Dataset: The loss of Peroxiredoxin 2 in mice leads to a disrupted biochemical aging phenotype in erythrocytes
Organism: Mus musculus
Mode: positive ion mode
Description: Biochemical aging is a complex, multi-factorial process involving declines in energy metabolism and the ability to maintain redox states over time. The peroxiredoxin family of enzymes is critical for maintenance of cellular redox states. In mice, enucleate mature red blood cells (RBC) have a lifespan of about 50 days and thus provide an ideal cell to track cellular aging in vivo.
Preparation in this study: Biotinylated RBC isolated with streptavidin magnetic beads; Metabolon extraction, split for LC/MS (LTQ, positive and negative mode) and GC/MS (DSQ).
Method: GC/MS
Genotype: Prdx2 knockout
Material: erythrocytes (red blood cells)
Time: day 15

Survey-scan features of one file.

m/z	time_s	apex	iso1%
208.1	584	1.3e5	-
84.1	584	1.1e5	-
60.2	584	6.8e4	-
58.1	584	6.8e4	-
99.0	584	6.5e4	-
70.1	584	1.2e5	-
201.6	584	6.3e4	-
103.0	585	9.2e4	-
148.1	585	1.1e5	-
101.1	585	7.5e4	-
191.2	586	8.3e4	-
206.6	586	1.6e5	-
206.1	586	7.2e4	-
72.6	587	1.9e5	-
341.2	589	9.8e4	29
209.1	589	9.2e4	-
131.1	589	7.8e4	-
146.4	590	1.1e5	-
191.1	590	8.7e4	-
221.2	590	6.6e4	-
208.1	590	1.2e5	-
346.2	590	9.7e4	-
315.2	590	8.0e4	-
195.2	590	8.0e4	-
331.3	591	1.9e5	-
269.1	591	1.6e5	-
203.2	591	9.6e4	-
133.2	591	8.5e4	-
91.2	591	6.5e4	-
347.2	591	6.2e4	-
252.5	591	1.8e5	-
157.2	591	1.3e5	-
128.1	591	1.2e5	-
149.2	591	1.2e5	-
72.0	591	1.2e5	-
157.9	591	1.1e5	-
229.2	591	7.2e4	-
145.2	591	6.9e4	-
219.1	591	6.6e4	-
246.4	591	6.6e4	-
154.2	591	1.7e5	-
133.0	591	1.7e5	-
131.1	591	1.2e5	-
100.3	591	1.0e5	-
153.5	591	8.5e4	-
146.0	591	6.4e4	-
125.9	591	6.3e4	-
218.2	591	5.9e4	-
139.1	591	6.1e4	-
101.1	592	5.9e4	-
221.2	595	6.2e4	-
281.1	597	1.1e5	-
72.7	598	1.3e5	-
312.2	599	1.2e5	-
194.2	599	8.1e4	-
237.2	599	7.1e4	-
206.4	599	7.5e4	-
221.1	599	7.4e4	-
193.9	599	6.2e4	-
281.3	599	5.9e4	-
281.1	601	1.1e5	-
315.3	602	8.9e4	17
357.2	602	7.8e4	24
387.3	602	6.3e4	-
99.3	602	2.4e5	-
71.2	602	2.0e5	-
102.2	602	1.9e5	-
86.1	602	1.9e5	-
223.6	602	1.8e5	-
299.2	602	1.7e5	-
58.1	602	1.6e5	-
212.2	602	1.4e5	-
90.0	602	1.3e5	-
328.2	602	1.2e5	25
214.4	602	1.2e5	-
63.0	602	1.1e5	12
213.6	602	9.9e4	-
238.1	602	9.5e4	-
222.0	602	9.2e4	-
190.3	602	9.2e4	-
330.2	602	8.6e4	-
196.1	602	8.5e4	-
144.0	602	8.2e4	-
160.1	602	7.7e4	-
158.2	602	7.5e4	-
193.1	602	7.2e4	-
176.3	602	7.1e4	-
202.4	602	6.5e4	-
192.3	602	6.5e4	-
89.1	603	2.3e5	-
91.1	603	2.2e5	-
191.2	603	2.0e5	-
203.1	603	1.8e5	-
174.2	603	1.8e5	-
210.1	603	1.5e5	-
77.1	603	1.3e5	-
115.1	603	1.3e5	-
213.0	603	1.2e5	-
222.6	603	1.0e5	-
65.2	603	1.0e5	-
70.1	603	1.0e5	-
134.1	603	9.6e4	-
98.8	603	9.5e4	-
175.2	603	9.3e4	-
163.1	603	9.2e4	-
57.1	603	9.0e4	-
209.1	603	8.9e4	-
60.1	603	8.7e4	-
98.2	603	8.6e4	-
118.9	603	8.6e4	-
159.0	603	8.4e4	-
194.1	603	8.0e4	-
87.0	603	7.9e4	-
93.0	603	7.9e4	-
55.1	603	7.6e4	-
56.0	603	7.5e4	-
124.0	603	7.4e4	-
128.0	603	7.0e4	-
116.1	603	6.8e4	-
84.1	603	6.2e4	-
240.1	603	6.1e4	-
329.5	603	6.0e4	29
214.9	603	1.4e5	-
61.1	603	7.8e4	-
146.8	606	2.3e5	-
72.6	606	1.2e5	-
229.2	607	6.3e4	-
257.3	607	1.5e5	-
74.1	607	1.2e5	-
143.1	607	8.0e4	-
77.3	607	7.6e4	-
258.3	607	6.4e4	-
132.9	607	6.4e4	-
174.2	608	1.9e5	16
146.2	608	1.0e5	-
206.6	608	1.7e5	-
157.0	610	1.2e5	-
76.7	610	6.9e4	-
206.2	611	6.1e4	-
66.1	611	6.5e4	-
133.0	612	6.9e4	-
72.6	613	1.1e5	-
72.4	614	1.1e5	-
146.3	615	8.3e4	-
74.9	616	9.9e4	-
281.2	616	1.3e5	31
191.1	619	7.5e4	-
75.1	620	1.7e5	-
147.9	620	6.7e4	-
131.3	620	6.6e4	-
74.2	620	8.0e4	-
132.0	620	7.8e4	-
132.6	620	7.0e4	-
69.1	621	9.6e4	-
117.1	621	8.4e4	-
146.2	621	7.9e4	-
285.4	621	7.9e4	-
72.0	621	6.4e4	-
206.5	622	1.4e5	-
148.0	623	7.0e4	-
72.7	624	2.0e5	-
155.7	625	8.6e4	-
193.3	625	7.7e4	-
74.2	625	6.5e4	-
327.1	625	2.4e5	32
405.1	625	2.0e5	31
193.1	625	6.3e4	-
76.6	626	6.2e4	-
149.1	627	1.1e5	-
209.1	629	7.8e4	-
133.0	631	8.2e4	-
518.3	631	1.6e5	-
429.2	631	7.5e4	-
190.4	631	6.7e4	-
172.2	631	6.2e4	-
72.2	631	2.1e5	-
188.3	631	2.0e5	-
428.3	631	1.2e5	-
148.1	631	1.2e5	-
519.3	631	1.1e5	-
174.3	631	9.6e4	-
187.6	631	8.4e4	-
189.3	631	6.3e4	-
145.8	631	6.1e4	-
100.1	631	9.1e4	-
193.0	632	6.7e4	-
191.2	632	6.3e4	-
133.3	633	7.1e4	-
146.5	633	1.3e5	-
55.1	634	7.0e4	-
206.2	635	7.0e4	-
146.2	636	6.8e4	-
71.1	637	2.0e5	-
90.1	637	1.6e5	-
77.1	637	1.4e5	-
65.1	637	1.2e5	-
148.1	637	7.3e4	-
120.1	637	6.2e4	-
55.1	637	1.8e5	-
78.1	637	1.1e5	-
132.8	637	1.1e5	-
69.2	637	1.1e5	-
56.1	637	1.1e5	-
118.0	637	9.5e4	-
119.0	637	9.4e4	-
116.9	637	9.0e4	-
134.2	637	8.4e4	-
103.2	637	7.5e4	-
79.1	637	7.3e4	-
51.0	637	7.1e4	-
149.1	637	6.7e4	-
117.2	637	6.5e4	-
53.2	637	6.5e4	-
70.1	637	5.9e4	-
104.2	637	1.1e5	-
79.3	637	6.5e4	-
72.9	638	1.8e5	-
146.6	639	7.7e4	-
96.2	640	7.3e4	-
73.3	641	1.1e5	-
148.4	642	8.7e4	-
146.8	642	1.7e5	-
206.4	643	1.1e5	-
154.0	644	1.3e5	-
131.2	644	1.1e5	-
69.0	644	9.2e4	-
191.2	644	8.4e4	-
214.2	644	6.2e4	-
200.2	645	2.4e5	-
146.2	645	2.1e5	-
100.0	645	1.8e5	-
86.1	645	1.8e5	-
173.1	645	1.6e5	-
228.3	645	1.4e5	-
114.2	645	1.3e5	-
59.1	645	1.2e5	-
130.1	645	1.2e5	-
202.2	645	1.1e5	23
155.2	645	1.1e5	-
115.2	645	1.0e5	-
172.1	645	1.0e5	-
129.1	645	9.4e4	-
186.2	645	9.0e4	-
112.1	645	8.1e4	-
201.1	645	8.1e4	-
151.1	645	7.9e4	-
55.0	645	7.7e4	-
140.2	645	7.6e4	-
218.2	645	7.4e4	-
216.2	645	7.0e4	-
101.3	645	6.8e4	-
84.1	645	6.5e4	-
192.3	645	6.3e4	-
133.1	645	1.1e5	-
127.3	645	8.5e4	-
88.0	645	7.4e4	-
71.1	645	7.0e4	-
132.2	645	6.1e4	-
71.8	645	1.0e5	-
281.1	646	7.9e4	-
74.3	647	9.2e4	-
133.1	647	8.7e4	-
55.1	648	6.0e4	-
281.2	648	9.4e4	-
72.7	648	1.9e5	-
281.1	650	8.2e4	-
209.1	650	1.0e5	14
95.8	650	6.1e4	-
132.9	652	6.9e4	-
193.1	653	6.2e4	-
96.1	653	6.0e4	-
206.3	654	1.1e5	-
191.2	655	6.9e4	-
208.1	657	1.3e5	-
281.2	657	1.2e5	-
72.1	657	6.9e4	-
299.2	657	6.6e4	-
93.0	658	5.9e4	-
147.9	658	6.1e4	-
149.2	658	1.4e5	-
146.4	659	7.4e4	-
206.2	660	1.2e5	-
208.4	661	7.8e4	-
193.2	661	7.0e4	-
147.6	662	8.4e4	-
206.4	662	7.9e4	-
208.1	663	1.3e5	-
96.2	664	6.4e4	-
209.1	665	7.7e4	-
217.2	667	1.1e5	21
148.2	667	7.3e4	-
206.0	669	5.9e4	-
133.1	669	8.9e4	-
148.1	670	7.6e4	-
206.5	671	1.6e5	-
133.0	671	6.4e4	-
77.0	672	6.6e4	-
205.4	673	6.1e4	-
191.1	673	6.7e4	-
341.3	675	6.0e4	18
209.1	675	8.9e4	-
146.9	675	2.5e5	-
77.2	676	6.1e4	-
209.1	677	1.0e5	-
76.9	677	6.3e4	-
72.6	677	9.2e4	-
208.1	678	1.3e5	-
281.2	678	1.0e5	-
193.1	678	6.9e4	-
86.1	679	1.0e5	-
206.4	680	9.5e4	-
190.9	681	6.4e4	-
281.0	681	8.3e4	-
72.0	682	1.3e5	-
206.4	682	1.3e5	-
130.0	682	1.2e5	-
115.4	682	1.0e5	-
311.9	682	8.4e4	-
143.3	682	7.6e4	-
55.1	682	2.4e5	-
74.1	682	2.2e5	-
131.0	682	1.9e5	-
69.1	682	1.6e5	-
118.2	682	1.5e5	-
132.4	682	1.5e5	-
133.1	682	1.2e5	-
56.2	682	9.7e4	-
57.1	682	8.6e4	-
83.2	682	8.3e4	-
185.1	682	6.0e4	-
314.1	682	1.2e5	-
57.2	682	8.8e4	-
146.2	682	8.5e4	-
269.4	682	7.6e4	-
96.1	682	6.5e4	-
267.2	682	6.3e4	-
69.2	683	5.9e4	-
193.0	683	6.9e4	-
75.4	684	1.0e5	-
209.2	686	1.1e5	-
132.8	687	6.4e4	-
191.1	688	8.4e4	-
146.1	688	6.5e4	-
146.6	688	1.3e5	-
59.1	688	6.6e4	-
77.0	689	7.6e4	-
96.1	689	6.9e4	-
206.4	689	1.2e5	-
74.2	689	6.8e4	-
72.5	691	8.5e4	-
281.1	691	1.2e5	-
265.1	693	1.1e5	-
282.2	693	6.6e4	-
318.3	693	2.0e5	-
72.4	693	1.6e5	-
204.2	693	1.4e5	-
319.2	693	1.2e5	-
206.5	693	1.1e5	-
129.1	693	1.1e5	-
103.1	693	6.0e4	-
133.1	693	9.1e4	-
216.6	693	8.4e4	-
304.2	693	8.3e4	-
190.1	693	6.9e4	-
205.2	693	6.3e4	-
215.8	693	6.2e4	-
132.2	693	7.2e4	-
341.2	694	6.5e4	32
209.2	695	9.0e4	-
148.1	697	6.9e4	-
206.7	697	2.5e5	-
89.0	697	6.9e4	-
78.0	697	1.2e5	-
90.1	697	1.1e5	-
77.1	697	1.1e5	-
56.2	697	1.0e5	-
70.1	697	9.3e4	-
79.1	697	8.9e4	-
299.2	697	6.9e4	-
96.1	697	6.3e4	-
104.1	698	2.2e5	-
117.0	698	1.3e5	-
69.1	698	1.3e5	-
65.1	698	1.2e5	-
89.4	698	1.1e5	-
54.2	698	9.2e4	-
85.2	698	8.2e4	-
106.2	698	6.8e4	-
103.1	698	1.5e5	-
119.1	698	1.4e5	-
132.6	698	1.2e5	-
76.8	698	1.0e5	-
134.2	698	9.5e4	-
273.2	698	7.0e4	-
67.1	698	6.1e4	-
197.1	699	6.0e4	-
148.1	699	6.6e4	-
77.0	701	6.2e4	-
208.1	701	1.6e5	-
209.4	702	5.9e4	-
